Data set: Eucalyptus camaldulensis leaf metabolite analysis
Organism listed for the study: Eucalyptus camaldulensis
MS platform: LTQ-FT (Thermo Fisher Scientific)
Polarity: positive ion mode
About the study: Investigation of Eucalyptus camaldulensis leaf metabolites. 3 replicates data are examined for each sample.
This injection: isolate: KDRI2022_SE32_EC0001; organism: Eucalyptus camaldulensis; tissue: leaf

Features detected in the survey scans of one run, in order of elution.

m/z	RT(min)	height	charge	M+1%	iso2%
625.214	35.97	4.2e4	-	-	-
599.141	35.97	4.0e4	-	-	-
647.196	35.97	3.5e4	-	-	-
642.240	35.97	3.3e4	-	-	-
577.223	35.97	3.1e4	-	-	-
558.176	35.97	2.9e4	-	-	-
497.275	35.97	2.8e4	-	-	-
993.363	35.97	2.6e4	-	-	-
464.250	35.97	1.6e4	-	-	-
1123.727	35.97	1.2e4	-	-	-
532.322	35.97	1.2e4	-	-	-
595.239	35.99	4.7e4	-	-	-
612.267	35.99	4.0e4	-	-	-
571.310	35.99	2.2e4	-	-	-
609.347	35.99	1.9e4	-	-	-
572.272	36.02	6.0e4	1	30	-
547.240	36.02	5.0e4	-	-	-
569.130	36.02	4.3e4	-	-	-
520.188	36.06	6.3e4	-	-	-
571.276	36.06	3.3e4	-	-	-
425.239	36.06	3.3e4	-	-	-
649.289	36.06	2.4e4	-	-	-
523.349	36.06	1.6e4	-	-	-
381.036	36.06	1.1e4	-	-	-
624.324	36.10	5.9e4	1	52	-
479.192	36.10	5.9e4	1	32	-
497.196	36.10	5.6e4	-	-	-
563.247	36.10	3.3e4	-	-	-
377.042	36.10	3.2e4	-	-	-
545.331	36.10	2.3e4	-	-	-
229.141	36.10	1.4e4	-	-	-
495.224	36.14	7.1e4	-	-	-
443.269	36.18	4.5e4	-	-	-
539.591	36.18	1.2e4	-	-	-
522.186	36.20	6.1e4	-	-	-
359.754	36.20	3.3e4	-	-	-
539.628	36.20	2.8e4	-	-	-
1124.594	36.20	1.4e4	-	-	-
1041.404	36.22	6.6e4	1	72	-
347.171	36.22	4.8e4	-	-	-
833.423	36.22	4.3e4	-	-	-
487.264	36.22	3.6e4	-	-	-
1113.546	36.22	3.3e4	1	47	-
236.184	36.22	2.2e4	-	-	-
631.280	36.22	1.9e4	-	-	-
610.214	36.22	1.5e4	-	-	-
380.035	36.25	7.5e4	-	-	-
308.001	36.25	5.9e4	-	-	-
309.998	36.25	4.4e4	-	-	-
487.238	36.25	3.3e4	1	27	-
564.303	36.25	3.2e4	-	-	-
575.285	36.25	3.2e4	-	-	-
484.226	36.25	2.9e4	-	-	-
524.240	36.25	2.7e4	-	-	-
1157.475	36.25	1.9e4	-	-	-
653.210	36.27	5.3e4	1	30	-
1174.500	36.27	4.0e4	1	68	-
1094.472	36.27	3.5e4	-	-	-
508.277	36.27	3.3e4	-	-	-
1179.455	36.27	2.3e4	-	-	-
1173.411	36.27	1.6e4	-	-	-
1099.427	36.27	1.4e4	-	-	-
574.324	36.30	6.4e4	1	43	-
579.279	36.30	4.5e4	-	-	-
631.204	36.30	4.4e4	-	-	-
557.296	36.32	5.5e4	1	35	-
485.236	36.32	4.6e4	-	-	-
223.097	36.32	2.3e4	-	-	-
810.401	36.32	1.0e4	-	-	-
552.339	36.35	6.0e4	1	31	-
385.150	36.35	5.4e4	-	-	-
515.286	36.35	3.8e4	-	-	-
573.255	36.35	3.0e4	-	-	-
630.283	36.35	2.3e4	-	-	-
889.411	36.35	2.1e4	-	-	-
625.328	36.35	1.2e4	-	-	-
466.265	36.38	1.2e4	-	-	-
641.243	36.40	7.4e4	1	22	-
607.298	36.40	5.4e4	1	43	-
636.287	36.40	4.9e4	-	-	-
577.227	36.40	4.8e4	-	-	-
561.161	36.40	3.3e4	-	-	-
236.184	36.40	2.4e4	-	-	-
572.271	36.40	2.3e4	-	-	-
577.263	36.40	1.4e4	-	-	-
609.271	36.40	1.2e4	-	-	-
629.252	36.40	1.1e4	-	-	-
713.303	36.43	7.0e4	1	34	-
1080.475	36.43	6.1e4	-	-	-
379.039	36.43	3.8e4	-	-	-
497.203	36.43	3.4e4	-	-	-
369.118	36.43	3.1e4	-	-	-
589.287	36.43	1.8e4	-	-	-
513.263	36.46	2.0e4	-	-	-
535.216	36.46	1.4e4	-	-	-
347.162	36.49	6.6e4	1	15	-
788.376	36.49	3.8e4	2	109	-
1043.535	36.49	3.6e4	1	46	-
823.367	36.49	3.5e4	-	-	-
805.402	36.49	3.1e4	-	-	-
769.426	36.49	3.0e4	-	-	-
311.142	36.49	2.1e4	-	-	-
675.293	36.49	1.5e4	-	-	-
1047.555	36.52	6.9e4	1	60	21
532.244	36.52	5.8e4	2	49	-
1042.600	36.52	5.7e4	1	54	-
657.328	36.52	5.6e4	1	27	74
535.244	36.52	4.6e4	-	-	-
1121.548	36.52	4.2e4	1	79	25
329.152	36.52	3.8e4	-	-	-
657.302	36.52	2.8e4	-	-	-
513.281	36.52	2.8e4	-	-	-
858.451	36.52	2.7e4	-	-	-
329.155	36.52	1.9e4	-	-	-
370.187	36.52	1.7e4	-	-	-
337.652	36.52	1.6e4	-	-	-
1044.509	36.56	6.5e4	2	77	-
567.354	36.56	3.8e4	-	-	-
807.302	36.56	3.5e4	1	45	-
531.292	36.56	1.8e4	-	-	-
532.238	36.59	6.5e4	2	43	-
537.196	36.59	5.3e4	-	-	-
785.360	36.59	4.9e4	1	45	-
515.213	36.59	4.9e4	-	-	-
1118.728	36.59	3.5e4	-	-	-
547.215	36.59	3.1e4	-	-	-
1049.463	36.59	3.1e4	-	-	-
531.258	36.62	7.1e4	1	32	-
309.998	36.62	4.5e4	-	-	-
567.281	36.62	2.7e4	-	-	-
497.275	36.62	1.6e4	-	-	-
630.284	36.64	1.4e4	-	-	-
542.261	36.64	1.2e4	-	-	-
607.346	36.64	1.1e4	-	-	-
763.378	36.67	2.6e4	1	54	-
546.329	36.67	2.5e4	-	-	-
719.330	36.67	2.1e4	-	-	-
610.298	36.67	1.6e4	-	-	-
480.245	36.70	3.8e4	-	-	-
485.201	36.70	2.9e4	-	-	-
780.405	36.70	2.5e4	-	-	-
553.302	36.73	5.9e4	-	-	-
575.284	36.73	4.8e4	-	-	-
724.320	36.73	4.1e4	-	-	-
570.329	36.73	3.9e4	-	-	-
547.255	36.73	3.1e4	-	-	-
397.150	36.73	2.6e4	-	-	-
707.294	36.73	2.5e4	-	-	-
271.188	36.73	2.2e4	-	-	-
594.278	36.73	1.4e4	-	-	-
491.337	36.73	1.1e4	-	-	-
875.393	36.76	5.3e4	1	35	-
572.284	36.76	2.0e4	-	-	-
572.320	36.76	1.8e4	-	-	-
870.382	36.76	1.1e4	-	-	-
380.035	36.79	7.3e4	-	-	-
870.438	36.79	6.0e4	-	-	-
744.347	36.79	3.8e4	-	-	-
555.281	36.79	3.6e4	-	-	-
652.226	36.79	2.6e4	-	-	-
539.284	36.79	1.4e4	-	-	-
627.264	36.79	1.3e4	-	-	-
622.309	36.79	1.3e4	-	-	-
635.200	36.79	1.2e4	-	-	-
649.252	36.79	1.2e4	-	-	-
655.168	36.82	3.9e4	-	-	-
521.274	36.82	2.6e4	-	-	-
793.332	36.82	2.3e4	-	-	-
902.464	36.82	1.9e4	-	-	-
521.333	36.82	1.7e4	-	-	-
475.291	36.82	1.5e4	-	-	-
516.318	36.82	1.5e4	-	-	-
543.315	36.82	1.2e4	-	-	-
461.237	36.85	5.3e4	1	21	-
537.196	36.85	4.4e4	-	-	-
729.262	36.85	4.4e4	-	-	-
456.281	36.85	3.5e4	1	22	-
615.182	36.85	3.2e4	-	-	-
515.213	36.85	2.8e4	-	-	-
631.204	36.85	2.4e4	-	-	-
615.198	36.85	2.3e4	-	-	-
615.192	36.85	1.7e4	-	-	-
533.223	36.85	1.3e4	-	-	-
637.191	36.88	6.7e4	-	-	-
632.235	36.88	5.5e4	1	38	-
309.998	36.88	4.4e4	-	-	-
673.183	36.88	2.3e4	-	-	-
592.298	36.88	2.3e4	-	-	-
597.253	36.88	1.6e4	-	-	-
575.271	36.90	1.5e4	-	-	-
794.335	36.90	1.1e4	-	-	-
515.286	36.93	5.3e4	1	22	-
528.313	36.93	2.5e4	-	-	-
507.354	36.93	1.6e4	-	-	-
532.313	36.96	5.5e4	1	32	-
309.998	36.96	4.9e4	-	-	-
376.028	36.96	3.4e4	-	-	-
378.025	36.96	3.1e4	-	-	-
634.344	36.96	2.9e4	-	-	-
609.294	36.96	2.8e4	-	-	-
